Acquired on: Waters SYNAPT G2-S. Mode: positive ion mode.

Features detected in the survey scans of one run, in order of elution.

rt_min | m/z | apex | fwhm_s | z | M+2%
2.09 | 158.129 | 6.1e2 | 10 | - | -
2.09 | 158.060 | 5.3e2 | 21 | - | -
2.09 | 184.108 | 5.2e2 | 10 | - | -
2.09 | 158.154 | 5.0e2 | 5 | - | -
2.09 | 463.096 | 4.8e2 | 18 | - | -
2.09 | 283.074 | 4.8e2 | 18 | - | -
2.11 | 172.039 | 2.2e3 | 4 | - | -
2.11 | 227.139 | 2.2e3 | 7 | - | -
2.11 | 371.166 | 1.2e3 | 12 | - | -
2.11 | 169.133 | 1.2e3 | 17 | - | -
2.11 | 149.060 | 1.1e3 | 17 | - | -
2.11 | 134.060 | 1.1e3 | 12 | - | -
2.11 | 123.092 | 1.0e3 | 9 | - | -
2.11 | 372.237 | 9.9e2 | 18 | - | -
2.11 | 140.053 | 6.4e2 | 16 | - | -
2.11 | 482.360 | 6.4e2 | 6 | - | -
2.11 | 188.126 | 5.7e2 | 18 | - | -
2.11 | 168.078 | 5.6e2 | 16 | - | -
2.11 | 140.071 | 5.2e2 | 13 | - | -
2.11 | 127.072 | 5.1e2 | 10 | - | -
2.12 | 135.091 | 2.5e3 | 9 | - | -
2.12 | 519.111 | 2.3e3 | 16 | 1 | -
2.12 | 154.072 | 1.5e3 | 8 | - | -
2.12 | 255.073 | 1.2e3 | 11 | - | -
2.12 | 296.064 | 1.1e3 | 5 | - | -
2.12 | 122.060 | 9.6e2 | 9 | - | -
2.12 | 205.098 | 9.2e2 | 25 | - | -
2.12 | 126.077 | 7.6e2 | 7 | - | -
2.12 | 301.127 | 7.2e2 | 6 | - | -
2.12 | 216.101 | 7.2e2 | 9 | - | -
2.12 | 278.136 | 6.1e2 | 11 | - | -
2.12 | 235.134 | 5.8e2 | 15 | - | -
2.12 | 145.134 | 5.7e2 | 11 | - | -
2.12 | 295.151 | 5.1e2 | 7 | - | -
2.12 | 334.113 | 4.9e2 | 6 | - | -
2.14 | 336.070 | 2.4e3 | 10 | 1 | -
2.14 | 301.213 | 2.1e3 | 11 | 1 | -
2.14 | 320.096 | 1.5e3 | 10 | - | -
2.14 | 208.096 | 1.4e3 | 16 | - | -
2.14 | 252.159 | 1.3e3 | 13 | - | -
